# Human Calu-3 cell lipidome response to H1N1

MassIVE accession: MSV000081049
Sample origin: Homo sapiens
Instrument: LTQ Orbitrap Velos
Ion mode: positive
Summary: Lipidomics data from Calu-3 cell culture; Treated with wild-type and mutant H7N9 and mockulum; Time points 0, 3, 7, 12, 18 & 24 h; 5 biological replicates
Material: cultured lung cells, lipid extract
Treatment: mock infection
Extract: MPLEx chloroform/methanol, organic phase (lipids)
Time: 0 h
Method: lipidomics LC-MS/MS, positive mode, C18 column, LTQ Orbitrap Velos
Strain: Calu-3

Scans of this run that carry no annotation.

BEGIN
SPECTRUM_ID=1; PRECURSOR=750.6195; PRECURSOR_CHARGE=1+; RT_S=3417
184.0733 Th / 100
185.0769 Th / 40
186.0776 Th / 38
120.9663 Th / 12
187.0812 Th / 9
164.0085 Th / 8
124.9999 Th / 5
95.0858 Th / 3
441.2371 Th / 2
109.1015 Th / 2
121.1013 Th / 2
104.1073 Th / 2
127.0043 Th / 2
135.1169 Th / 2
609.5234 Th / 1
145.9982 Th / 1
93.0699 Th / 1
97.1014 Th / 1
END

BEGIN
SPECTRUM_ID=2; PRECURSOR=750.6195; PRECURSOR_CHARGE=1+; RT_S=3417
707.5400 Th / 100
184.0311 Th / 27
412.3009 Th / 13
186.1398 Th / 9
185.1261 Th / 8
708.6565 Th / 8
609.6259 Th / 6
627.6206 Th / 5
732.6271 Th / 5
587.6254 Th / 4
459.3454 Th / 4
364.3118 Th / 3
441.3467 Th / 3
163.9844 Th / 2
390.3536 Th / 2
187.0652 Th / 2
413.3564 Th / 2
669.4948 Th / 2
END

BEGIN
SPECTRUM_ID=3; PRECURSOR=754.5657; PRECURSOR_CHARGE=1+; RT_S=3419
393.3034 Th / 100
392.2943 Th / 72
394.3165 Th / 53
736.6300 Th / 26
362.2876 Th / 24
361.2874 Th / 17
363.3302 Th / 14
613.6473 Th / 13
735.6602 Th / 8
295.3007 Th / 2
695.6515 Th / 2
364.3526 Th / 1
365.3693 Th / 1
END

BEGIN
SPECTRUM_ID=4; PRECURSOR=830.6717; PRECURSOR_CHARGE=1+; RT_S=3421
184.1073 Th / 100
771.7200 Th / 32
647.5807 Th / 27
812.8352 Th / 24
532.3457 Th / 22
771.1044 Th / 20
185.0682 Th / 18
664.0082 Th / 17
490.5221 Th / 15
776.3955 Th / 13
491.4477 Th / 12
654.4077 Th / 9
689.6083 Th / 9
516.5039 Th / 9
677.7852 Th / 8
814.9731 Th / 7
817.8306 Th / 6
506.5451 Th / 5
END

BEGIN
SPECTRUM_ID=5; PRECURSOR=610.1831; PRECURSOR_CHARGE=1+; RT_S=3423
355.0704 Th / 100
285.0100 Th / 29
221.0846 Th / 27
299.0620 Th / 21
149.0450 Th / 17
239.0952 Th / 15
281.0514 Th / 14
400.9850 Th / 11
415.0374 Th / 10
418.9955 Th / 7
344.9771 Th / 5
167.0556 Th / 4
266.9992 Th / 3
225.0429 Th / 3
489.0559 Th / 2
373.0810 Th / 2
339.0390 Th / 1
359.0292 Th / 1
END

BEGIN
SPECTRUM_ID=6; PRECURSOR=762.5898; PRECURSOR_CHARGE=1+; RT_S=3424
295.3065 Th / 100
184.0500 Th / 55
185.1327 Th / 43
186.0798 Th / 23
408.2867 Th / 21
373.1777 Th / 19
448.4585 Th / 18
719.8921 Th / 17
217.1721 Th / 16
381.9614 Th / 15
608.4478 Th / 14
229.9696 Th / 14
322.3694 Th / 12
293.3289 Th / 5
END

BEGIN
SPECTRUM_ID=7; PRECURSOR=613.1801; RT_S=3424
358.0682 Th / 100
357.0679 Th / 96
356.0708 Th / 86
355.0702 Th / 42
221.0842 Th / 27
149.0449 Th / 21
222.0846 Th / 18
287.0071 Th / 15
418.0351 Th / 15
300.0624 Th / 14
239.0946 Th / 14
301.0589 Th / 14
223.0807 Th / 14
285.0097 Th / 13
286.0096 Th / 13
299.0615 Th / 12
403.9834 Th / 10
302.0602 Th / 9
END

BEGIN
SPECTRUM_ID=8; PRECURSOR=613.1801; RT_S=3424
358.0593 Th / 100
357.0943 Th / 90
356.1080 Th / 80
355.0947 Th / 35
580.1579 Th / 14
596.1364 Th / 11
373.1224 Th / 6
374.2143 Th / 6
372.1996 Th / 5
283.1151 Th / 5
281.1024 Th / 4
222.1036 Th / 4
221.0929 Th / 4
282.1169 Th / 4
284.0836 Th / 4
223.1301 Th / 3
269.0568 Th / 2
371.1631 Th / 2
END

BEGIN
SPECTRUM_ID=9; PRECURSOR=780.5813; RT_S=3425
600.6611 Th / 100
721.6862 Th / 75
618.7150 Th / 35
762.6304 Th / 27
393.3241 Th / 26
388.2872 Th / 21
392.2130 Th / 17
639.7729 Th / 15
389.4229 Th / 14
262.2828 Th / 13
597.4669 Th / 11
682.6252 Th / 11
491.5032 Th / 8
394.4645 Th / 8
419.3566 Th / 8
312.3403 Th / 5
602.8560 Th / 5
362.2208 Th / 5
END

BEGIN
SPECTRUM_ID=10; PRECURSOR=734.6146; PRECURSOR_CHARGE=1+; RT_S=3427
294.2670 Th / 100
295.2947 Th / 15
296.3346 Th / 4
448.4415 Th / 4
691.6711 Th / 3
692.6057 Th / 2
611.8217 Th / 2
449.3737 Th / 2
580.6617 Th / 2
537.5684 Th / 2
430.4617 Th / 1
END

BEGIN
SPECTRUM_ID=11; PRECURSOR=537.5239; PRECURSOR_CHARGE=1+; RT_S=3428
281.2355 Th / 100
297.2167 Th / 36
263.2200 Th / 31
225.2505 Th / 24
155.1696 Th / 21
141.0863 Th / 19
169.0881 Th / 15
239.1858 Th / 10
257.1998 Th / 9
99.1145 Th / 8
183.1806 Th / 6
113.0183 Th / 5
481.3860 Th / 3
482.2533 Th / 3
221.1468 Th / 3
173.1737 Th / 2
125.0642 Th / 2
151.0977 Th / 2
END

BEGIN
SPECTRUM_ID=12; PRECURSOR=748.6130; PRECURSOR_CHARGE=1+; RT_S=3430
183.9989 Th / 100
185.0259 Th / 32
186.0151 Th / 13
END

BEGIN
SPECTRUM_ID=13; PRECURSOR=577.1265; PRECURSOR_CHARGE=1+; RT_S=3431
221.0926 Th / 100
355.0765 Th / 69
415.0938 Th / 44
558.6966 Th / 42
281.1166 Th / 30
265.3181 Th / 18
341.1016 Th / 15
559.7617 Th / 13
489.1833 Th / 12
206.9227 Th / 9
237.2523 Th / 8
219.2684 Th / 7
305.2431 Th / 6
546.6180 Th / 6
373.0914 Th / 5
516.5233 Th / 5
519.2370 Th / 4
356.0859 Th / 4
END

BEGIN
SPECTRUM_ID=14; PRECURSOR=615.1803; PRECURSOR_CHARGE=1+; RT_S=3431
358.0812 Th / 100
359.0829 Th / 69
357.1038 Th / 67
360.0845 Th / 54
356.0974 Th / 22
582.1238 Th / 15
615.1855 Th / 14
355.1656 Th / 8
598.1321 Th / 8
374.1244 Th / 7
283.0956 Th / 6
223.1220 Th / 4
375.1432 Th / 4
284.0815 Th / 4
373.1673 Th / 3
222.1358 Th / 3
282.0301 Th / 3
224.1526 Th / 2
END

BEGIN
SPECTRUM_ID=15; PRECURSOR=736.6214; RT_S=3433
184.0732 Th / 100
185.0769 Th / 24
295.3188 Th / 16
294.3163 Th / 14
186.0777 Th / 13
146.9819 Th / 11
590.5585 Th / 10
296.3210 Th / 9
612.5440 Th / 7
495.2410 Th / 3
252.9449 Th / 2
284.2646 Th / 2
176.8000 Th / 2
188.8213 Th / 2
202.9242 Th / 2
171.8320 Th / 2
138.0006 Th / 2
158.1072 Th / 2
END

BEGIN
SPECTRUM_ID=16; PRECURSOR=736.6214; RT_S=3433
612.6259 Th / 100
590.7155 Th / 66
184.1032 Th / 25
613.6804 Th / 14
611.6884 Th / 13
589.5000 Th / 9
719.0188 Th / 8
284.3153 Th / 8
692.7300 Th / 7
663.6748 Th / 7
283.2992 Th / 6
332.4083 Th / 6
285.2782 Th / 5
186.2198 Th / 5
448.4235 Th / 5
656.4429 Th / 4
539.6297 Th / 4
655.7974 Th / 4
END

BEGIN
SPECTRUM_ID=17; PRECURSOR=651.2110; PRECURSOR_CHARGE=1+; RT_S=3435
632.6212 Th / 100
297.2133 Th / 99
341.3310 Th / 81
633.6387 Th / 77
369.3491 Th / 72
378.2712 Th / 44
363.2688 Th / 42
635.5153 Th / 40
395.3382 Th / 39
559.5284 Th / 38
298.1569 Th / 38
511.4146 Th / 37
355.3566 Th / 35
457.1641 Th / 35
537.5046 Th / 35
594.3882 Th / 30
387.1641 Th / 29
289.3099 Th / 29
END

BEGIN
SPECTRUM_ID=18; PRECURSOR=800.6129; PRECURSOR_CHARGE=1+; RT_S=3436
757.6130 Th / 100
184.0478 Th / 39
414.2744 Th / 14
677.6062 Th / 14
659.7023 Th / 10
507.4774 Th / 6
741.3744 Th / 5
790.2161 Th / 4
679.2012 Th / 4
788.6349 Th / 3
445.3829 Th / 3
702.4246 Th / 3
718.8241 Th / 3
474.5706 Th / 2
547.3332 Th / 2
509.4672 Th / 2
476.3440 Th / 1
532.1215 Th / 1
END

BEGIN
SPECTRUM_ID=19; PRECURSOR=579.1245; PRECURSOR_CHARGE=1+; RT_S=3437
356.1684 Th / 100
221.1717 Th / 99
357.0879 Th / 83
417.3058 Th / 70
281.2159 Th / 54
523.3390 Th / 38
416.0757 Th / 35
562.2461 Th / 25
355.0379 Th / 24
532.0813 Th / 23
358.1873 Th / 23
521.5060 Th / 19
266.2672 Th / 18
289.2070 Th / 17
550.2244 Th / 17
267.3086 Th / 15
415.0392 Th / 14
283.0238 Th / 14
END

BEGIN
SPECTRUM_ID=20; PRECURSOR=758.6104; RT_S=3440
184.0629 Th / 100
294.3436 Th / 30
699.5675 Th / 19
536.1035 Th / 16
612.8699 Th / 13
414.2175 Th / 12
634.4465 Th / 8
660.6787 Th / 8
185.0409 Th / 8
490.2965 Th / 7
504.5017 Th / 5
477.2378 Th / 4
END

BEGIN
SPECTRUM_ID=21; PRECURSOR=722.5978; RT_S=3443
184.0753 Th / 100
185.0317 Th / 64
599.5225 Th / 14
549.5641 Th / 13
443.3483 Th / 12
625.6334 Th / 7
511.2773 Th / 5
END

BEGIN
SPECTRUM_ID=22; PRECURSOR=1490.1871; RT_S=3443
746.6425 Th / 100
744.5782 Th / 72
772.6953 Th / 11
760.7380 Th / 11
720.6616 Th / 11
758.6005 Th / 11
770.6925 Th / 11
718.6847 Th / 8
927.6891 Th / 8
929.7218 Th / 6
1431.0930 Th / 5
745.6589 Th / 4
769.6002 Th / 3
742.7332 Th / 2
747.4396 Th / 2
784.5771 Th / 2
829.7499 Th / 2
734.5884 Th / 2
END

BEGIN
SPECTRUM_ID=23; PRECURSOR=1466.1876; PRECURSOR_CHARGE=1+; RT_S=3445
746.6546 Th / 100
720.6318 Th / 84
734.6647 Th / 15
760.6732 Th / 13
929.7330 Th / 10
903.6895 Th / 8
1407.1808 Th / 7
747.6724 Th / 7
719.6057 Th / 4
721.6226 Th / 4
718.6125 Th / 4
745.7634 Th / 4
748.7785 Th / 2
744.8201 Th / 2
831.7266 Th / 2
761.5728 Th / 1
722.6932 Th / 1
END

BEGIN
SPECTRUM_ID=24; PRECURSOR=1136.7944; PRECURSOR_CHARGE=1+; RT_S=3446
746.7744 Th / 100
990.7333 Th / 86
720.5135 Th / 79
1119.0138 Th / 73
964.6949 Th / 72
716.7263 Th / 43
992.8990 Th / 43
563.7303 Th / 37
869.3995 Th / 35
927.8767 Th / 29
1106.8982 Th / 25
991.7048 Th / 25
856.2346 Th / 23
868.7090 Th / 20
775.7151 Th / 17
975.1915 Th / 17
1036.8022 Th / 17
837.6378 Th / 16
END

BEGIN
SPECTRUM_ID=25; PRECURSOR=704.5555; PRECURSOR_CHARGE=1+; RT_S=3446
184.0730 Th / 100
340.2924 Th / 20
341.2952 Th / 13
339.2892 Th / 13
185.0767 Th / 9
563.5406 Th / 4
365.2650 Th / 3
124.9998 Th / 3
95.0856 Th / 2
364.2610 Th / 2
97.1012 Th / 2
109.1015 Th / 2
135.1167 Th / 2
366.2632 Th / 1
121.1015 Th / 1
267.2883 Th / 1
266.2849 Th / 1
312.2574 Th / 1
END

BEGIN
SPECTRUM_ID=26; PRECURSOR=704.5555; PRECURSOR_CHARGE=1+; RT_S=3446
625.7609 Th / 100
687.0648 Th / 76
365.2710 Th / 65
265.2899 Th / 46
384.8932 Th / 45
296.0303 Th / 39
377.1971 Th / 30
378.3764 Th / 18
END

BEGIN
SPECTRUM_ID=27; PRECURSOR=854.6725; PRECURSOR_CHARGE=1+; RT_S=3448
464.4425 Th / 100
836.8505 Th / 91
819.4902 Th / 72
823.5730 Th / 68
669.4309 Th / 66
808.6202 Th / 63
570.4286 Th / 61
672.4047 Th / 53
573.6686 Th / 46
825.9819 Th / 45
759.3015 Th / 42
588.3741 Th / 41
492.5010 Th / 34
824.6854 Th / 34
391.1434 Th / 25
798.4988 Th / 23
517.2913 Th / 22
800.7999 Th / 22
END

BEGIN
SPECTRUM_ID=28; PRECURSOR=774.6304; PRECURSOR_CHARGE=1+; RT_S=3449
184.0784 Th / 100
185.0665 Th / 27
731.6051 Th / 19
186.0559 Th / 7
414.3612 Th / 2
651.5472 Th / 2
633.5266 Th / 2
481.3356 Th / 1
510.4678 Th / 1
END

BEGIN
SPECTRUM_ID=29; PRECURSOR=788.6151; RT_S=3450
184.0059 Th / 100
788.6106 Th / 47
505.4908 Th / 11
729.4833 Th / 8
186.1761 Th / 8
504.4518 Th / 6
354.3275 Th / 5
476.5155 Th / 4
422.3820 Th / 4
489.1541 Th / 2
END

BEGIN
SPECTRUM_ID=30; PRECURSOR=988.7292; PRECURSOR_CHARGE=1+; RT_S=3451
390.0583 Th / 100
426.0177 Th / 77
971.3190 Th / 51
929.6818 Th / 31
464.3851 Th / 23
802.9385 Th / 22
926.8309 Th / 21
563.7574 Th / 20
774.8370 Th / 20
848.0426 Th / 16
425.1028 Th / 14
577.8216 Th / 13
389.0364 Th / 13
689.6104 Th / 13
845.8605 Th / 13
801.7992 Th / 13
876.7992 Th / 12
928.6776 Th / 12
END

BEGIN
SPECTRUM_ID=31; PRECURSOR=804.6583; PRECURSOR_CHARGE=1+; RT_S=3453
184.0730 Th / 100
387.2922 Th / 17
185.0772 Th / 11
621.2627 Th / 6
331.9935 Th / 6
329.3474 Th / 6
604.2827 Th / 6
532.6100 Th / 6
134.1010 Th / 5
145.1585 Th / 5
143.1250 Th / 5
468.2957 Th / 5
757.3352 Th / 5
300.1672 Th / 5
533.1233 Th / 5
END

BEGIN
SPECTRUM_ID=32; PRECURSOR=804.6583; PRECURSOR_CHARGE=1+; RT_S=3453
761.4880 Th / 100
745.6003 Th / 83
418.4723 Th / 44
667.2791 Th / 26
184.0146 Th / 25
357.3104 Th / 22
671.0786 Th / 21
680.5040 Th / 14
786.7722 Th / 14
490.4794 Th / 13
603.6052 Th / 7
707.2412 Th / 6
284.9710 Th / 3
END

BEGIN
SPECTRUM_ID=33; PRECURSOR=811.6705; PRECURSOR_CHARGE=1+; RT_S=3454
752.7969 Th / 100
628.6218 Th / 53
794.8228 Th / 22
753.8898 Th / 17
515.4053 Th / 14
521.2676 Th / 12
547.2506 Th / 11
751.8214 Th / 11
768.7240 Th / 9
184.1266 Th / 9
713.6388 Th / 8
670.5267 Th / 7
502.8993 Th / 6
514.4030 Th / 6
527.5026 Th / 6
486.4460 Th / 6
554.4058 Th / 5
629.3129 Th / 4
END

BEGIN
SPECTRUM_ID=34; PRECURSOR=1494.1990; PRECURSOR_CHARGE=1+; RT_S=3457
747.6993 Th / 100
746.6924 Th / 85
748.6900 Th / 22
761.6755 Th / 16
760.6819 Th / 16
930.7806 Th / 8
773.6980 Th / 8
772.6993 Th / 7
721.6669 Th / 7
929.7390 Th / 6
720.6857 Th / 6
1434.3405 Th / 4
762.7839 Th / 4
1435.3591 Th / 3
774.6930 Th / 3
722.7107 Th / 2
832.7760 Th / 2
931.8386 Th / 2
END

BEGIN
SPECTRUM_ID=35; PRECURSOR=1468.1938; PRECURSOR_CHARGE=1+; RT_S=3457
747.6761 Th / 100
721.6709 Th / 99
746.6491 Th / 90
720.6411 Th / 76
722.7114 Th / 17
748.6993 Th / 17
735.6418 Th / 14
760.7628 Th / 13
761.7001 Th / 13
1408.3463 Th / 10
734.7109 Th / 9
930.7959 Th / 9
929.7965 Th / 8
904.9030 Th / 7
903.6886 Th / 6
832.9185 Th / 4
1409.2305 Th / 4
736.8092 Th / 3
END

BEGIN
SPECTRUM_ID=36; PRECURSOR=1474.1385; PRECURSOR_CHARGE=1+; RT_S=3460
605.6317 Th / 100
746.6334 Th / 86
728.6014 Th / 46
772.7554 Th / 22
995.4081 Th / 20
532.3286 Th / 19
936.5016 Th / 17
1438.8169 Th / 15
996.9326 Th / 9
817.6777 Th / 9
994.6804 Th / 9
743.0452 Th / 8
569.7135 Th / 7
1411.1814 Th / 7
773.7378 Th / 5
392.3410 Th / 3
783.9753 Th / 2
END

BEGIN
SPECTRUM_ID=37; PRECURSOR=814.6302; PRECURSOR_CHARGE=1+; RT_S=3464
184.0310 Th / 100
504.4708 Th / 16
722.8384 Th / 14
629.9713 Th / 13
185.1050 Th / 13
755.7968 Th / 10
261.0849 Th / 9
796.8776 Th / 7
550.4116 Th / 7
186.1875 Th / 6
799.4312 Th / 5
754.8668 Th / 5
531.4362 Th / 4
208.0253 Th / 3
673.5737 Th / 2
786.7257 Th / 2
END

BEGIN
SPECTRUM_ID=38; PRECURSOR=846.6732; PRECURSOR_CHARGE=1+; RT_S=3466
787.7660 Th / 100
184.0949 Th / 37
786.9735 Th / 33
464.5127 Th / 29
465.4412 Th / 24
580.4521 Th / 22
790.5233 Th / 20
490.4738 Th / 19
639.6227 Th / 17
705.9738 Th / 16
829.6094 Th / 12
803.6530 Th / 12
723.3744 Th / 10
828.6271 Th / 9
488.5881 Th / 9
594.6432 Th / 8
821.3640 Th / 8
661.8599 Th / 7
END

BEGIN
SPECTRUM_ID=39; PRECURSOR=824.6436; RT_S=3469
184.0696 Th / 100
184.9958 Th / 38
765.7098 Th / 22
641.5194 Th / 14
186.0992 Th / 9
804.1725 Th / 8
540.3730 Th / 8
742.9131 Th / 7
568.4422 Th / 6
584.5427 Th / 4
662.3060 Th / 4
774.8044 Th / 4
629.7337 Th / 4
613.8622 Th / 3
395.4003 Th / 3
797.7346 Th / 3
726.8768 Th / 3
808.5232 Th / 3
END

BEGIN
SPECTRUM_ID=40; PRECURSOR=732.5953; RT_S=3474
184.1131 Th / 100
587.4105 Th / 28
609.5363 Th / 27
608.6682 Th / 22
478.3879 Th / 20
635.7467 Th / 17
492.2783 Th / 14
595.6404 Th / 9
508.7572 Th / 9
310.2337 Th / 6
607.4560 Th / 4
613.4248 Th / 4
245.0579 Th / 4
714.8712 Th / 4
496.2972 Th / 4
END

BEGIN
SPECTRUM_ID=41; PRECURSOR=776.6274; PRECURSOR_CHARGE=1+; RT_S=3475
184.0732 Th / 100
185.0768 Th / 29
186.0776 Th / 21
164.0082 Th / 4
120.9663 Th / 4
187.0810 Th / 3
733.5140 Th / 3
125.0000 Th / 3
635.5359 Th / 2
613.5521 Th / 2
385.2733 Th / 2
104.1073 Th / 1
END

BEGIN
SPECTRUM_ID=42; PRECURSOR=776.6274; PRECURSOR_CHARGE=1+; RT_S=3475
733.6443 Th / 100
184.0977 Th / 57
392.3649 Th / 31
635.6865 Th / 26
186.1316 Th / 15
591.6205 Th / 15
184.9962 Th / 13
758.7584 Th / 8
385.4152 Th / 7
653.7664 Th / 7
412.3620 Th / 5
633.8345 Th / 4
390.3903 Th / 4
678.9700 Th / 3
510.7316 Th / 3
592.6888 Th / 3
613.7700 Th / 3
634.8007 Th / 3
END

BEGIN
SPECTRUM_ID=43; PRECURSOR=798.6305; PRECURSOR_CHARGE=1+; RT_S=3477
184.0446 Th / 100
185.0114 Th / 26
739.7740 Th / 11
186.0855 Th / 11
591.7175 Th / 7
657.3500 Th / 4
711.7072 Th / 2
658.0986 Th / 1
738.6088 Th / 1
488.3557 Th / 1
END

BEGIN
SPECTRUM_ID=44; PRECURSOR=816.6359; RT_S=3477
183.9603 Th / 100
757.6006 Th / 40
184.9422 Th / 26
185.9926 Th / 8
718.5820 Th / 4
773.5238 Th / 4
633.6744 Th / 3
798.7344 Th / 2
524.4419 Th / 2
675.5775 Th / 2
551.5461 Th / 2
787.1312 Th / 2
693.6310 Th / 2
505.3417 Th / 1
713.4315 Th / 1
534.4335 Th / 1
729.4578 Th / 1
END

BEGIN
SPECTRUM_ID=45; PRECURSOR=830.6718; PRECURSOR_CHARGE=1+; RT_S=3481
184.0713 Th / 100
771.6204 Th / 43
311.3021 Th / 37
821.6205 Th / 35
592.5999 Th / 27
518.8392 Th / 22
491.3732 Th / 22
490.3038 Th / 20
647.6796 Th / 20
758.4807 Th / 19
489.1874 Th / 17
464.4946 Th / 17
546.1812 Th / 15
517.4562 Th / 14
492.2439 Th / 14
619.7441 Th / 14
309.3366 Th / 13
327.3612 Th / 13
END

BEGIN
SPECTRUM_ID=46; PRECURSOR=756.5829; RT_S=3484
184.0731 Th / 100
697.5142 Th / 54
364.2926 Th / 30
146.9817 Th / 21
756.5898 Th / 21
365.2956 Th / 19
363.2895 Th / 17
551.5444 Th / 15
392.3246 Th / 12
393.3276 Th / 9
391.3205 Th / 8
615.5697 Th / 4
573.5373 Th / 3
573.4621 Th / 3
95.0857 Th / 3
394.3009 Th / 3
696.5161 Th / 2
295.3189 Th / 2
END

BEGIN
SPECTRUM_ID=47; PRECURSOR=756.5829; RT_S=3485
633.5166 Th / 100
697.6207 Th / 80
490.3206 Th / 56
713.3975 Th / 40
587.5006 Th / 37
518.8763 Th / 35
698.4784 Th / 28
615.5311 Th / 28
740.5571 Th / 26
336.1378 Th / 23
710.8656 Th / 21
724.7865 Th / 18
750.5381 Th / 17
720.2753 Th / 17
743.9032 Th / 15
659.5573 Th / 14
431.6674 Th / 13
184.0349 Th / 11
END

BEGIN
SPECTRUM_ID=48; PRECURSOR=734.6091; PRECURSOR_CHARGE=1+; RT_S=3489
184.0282 Th / 100
294.3604 Th / 20
610.7290 Th / 20
611.8174 Th / 13
589.7716 Th / 13
716.9738 Th / 10
551.6456 Th / 9
494.5526 Th / 5
423.4773 Th / 4
478.5771 Th / 4
609.5432 Th / 4
723.3768 Th / 4
673.7085 Th / 4
418.3380 Th / 3
448.4367 Th / 3
566.3868 Th / 2
636.6193 Th / 2
177.1221 Th / 2
END

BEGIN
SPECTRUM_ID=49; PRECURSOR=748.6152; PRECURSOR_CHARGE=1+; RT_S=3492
184.0056 Th / 100
185.0134 Th / 22
607.5902 Th / 17
186.0244 Th / 7
605.7229 Th / 2
606.6144 Th / 2
END

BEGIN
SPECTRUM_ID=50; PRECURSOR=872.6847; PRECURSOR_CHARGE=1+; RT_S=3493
813.8002 Th / 100
464.3980 Th / 82
812.6013 Th / 56
854.5798 Th / 55
309.9733 Th / 46
564.6533 Th / 38
490.5280 Th / 33
576.6710 Th / 30
714.4086 Th / 29
308.0026 Th / 28
465.4685 Th / 24
492.3551 Th / 22
588.4064 Th / 22
522.2868 Th / 20
606.6155 Th / 20
729.7072 Th / 20
553.4821 Th / 17
491.5150 Th / 16
END

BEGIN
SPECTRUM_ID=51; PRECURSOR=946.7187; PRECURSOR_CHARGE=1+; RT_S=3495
929.0321 Th / 100
928.0161 Th / 23
604.7095 Th / 20
622.8287 Th / 20
784.4833 Th / 15
492.6975 Th / 14
766.6897 Th / 14
858.9648 Th / 13
891.0659 Th / 10
539.1626 Th / 7
490.2774 Th / 7
246.9311 Th / 6
763.8881 Th / 6
929.9012 Th / 6
639.6620 Th / 6
815.8197 Th / 5
634.7303 Th / 5
677.6401 Th / 5
END

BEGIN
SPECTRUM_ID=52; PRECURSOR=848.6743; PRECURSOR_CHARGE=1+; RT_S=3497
184.0993 Th / 100
789.6891 Th / 64
665.7093 Th / 31
790.6276 Th / 22
750.7063 Th / 14
564.6550 Th / 14
812.9547 Th / 13
751.5787 Th / 12
490.4015 Th / 11
788.6587 Th / 10
826.3188 Th / 9
838.7065 Th / 9
466.4427 Th / 9
641.7578 Th / 8
563.3962 Th / 8
552.6887 Th / 8
626.3772 Th / 6
610.7173 Th / 6
END

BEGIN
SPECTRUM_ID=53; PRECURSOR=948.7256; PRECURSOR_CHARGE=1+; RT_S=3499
930.6926 Th / 100
940.2040 Th / 72
892.9039 Th / 42
711.3657 Th / 39
563.6407 Th / 35
341.3506 Th / 34
425.4265 Th / 32
358.1328 Th / 32
664.4123 Th / 25
637.4904 Th / 23
888.5651 Th / 22
773.5002 Th / 20
622.3929 Th / 15
371.0231 Th / 14
929.8948 Th / 14
601.8074 Th / 14
504.2862 Th / 12
889.9531 Th / 12
END

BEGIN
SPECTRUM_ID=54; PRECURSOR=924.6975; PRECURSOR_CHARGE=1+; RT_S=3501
865.8008 Th / 100
711.6035 Th / 80
852.1228 Th / 59
906.5747 Th / 57
670.5216 Th / 46
720.6102 Th / 36
265.1615 Th / 34
630.7006 Th / 30
298.9422 Th / 22
883.4885 Th / 14
907.8032 Th / 8
END

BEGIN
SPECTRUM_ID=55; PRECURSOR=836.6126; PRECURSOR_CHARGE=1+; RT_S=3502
146.9818 Th / 100
653.5472 Th / 81
631.5659 Th / 44
184.0732 Th / 32
777.5404 Th / 23
836.6154 Th / 7
467.2534 Th / 5
293.2841 Th / 3
265.2522 Th / 2
495.2835 Th / 2
95.0857 Th / 2
109.1014 Th / 1
504.3460 Th / 1
97.1014 Th / 1
121.1014 Th / 1
526.3250 Th / 1
END

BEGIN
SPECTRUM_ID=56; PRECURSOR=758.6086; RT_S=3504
183.9846 Th / 100
699.9336 Th / 6
749.5193 Th / 6
634.7055 Th / 5
494.5773 Th / 4
686.5127 Th / 3
740.1154 Th / 3
504.4347 Th / 3
518.5828 Th / 2
635.8029 Th / 2
712.8495 Th / 1
281.1058 Th / 1
END

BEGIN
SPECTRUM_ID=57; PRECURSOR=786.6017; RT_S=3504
184.0098 Th / 100
786.6028 Th / 83
503.4177 Th / 18
662.4752 Th / 18
727.4668 Th / 8
464.3047 Th / 8
604.5228 Th / 8
490.3132 Th / 7
730.6797 Th / 6
465.4503 Th / 6
726.5695 Th / 5
750.3027 Th / 5
489.3405 Th / 4
752.7207 Th / 4
658.5295 Th / 4
520.4268 Th / 3
534.4064 Th / 3
522.3931 Th / 3
END

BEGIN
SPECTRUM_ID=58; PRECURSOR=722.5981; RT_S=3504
184.0732 Th / 100
185.0768 Th / 25
186.0775 Th / 11
722.6011 Th / 4
124.9996 Th / 1
END

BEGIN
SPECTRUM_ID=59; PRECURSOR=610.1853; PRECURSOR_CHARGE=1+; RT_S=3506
355.0699 Th / 100
285.0094 Th / 29
221.0842 Th / 26
299.0614 Th / 18
149.0448 Th / 17
281.0508 Th / 14
239.0947 Th / 12
283.2628 Th / 11
400.9846 Th / 10
415.0367 Th / 9
418.9945 Th / 7
344.9760 Th / 5
167.0552 Th / 4
225.0419 Th / 2
489.0541 Th / 2
266.9978 Th / 2
311.2935 Th / 2
255.2321 Th / 2
END

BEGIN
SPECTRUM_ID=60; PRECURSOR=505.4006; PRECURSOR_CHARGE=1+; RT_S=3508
108.0445 Th / 100
446.2748 Th / 59
447.2908 Th / 29
163.0149 Th / 27
305.1134 Th / 18
451.3457 Th / 18
109.1023 Th / 18
141.8843 Th / 17
351.1686 Th / 17
198.8822 Th / 16
199.8561 Th / 16
242.0618 Th / 16
314.1354 Th / 15
451.7626 Th / 15
172.2207 Th / 15
END
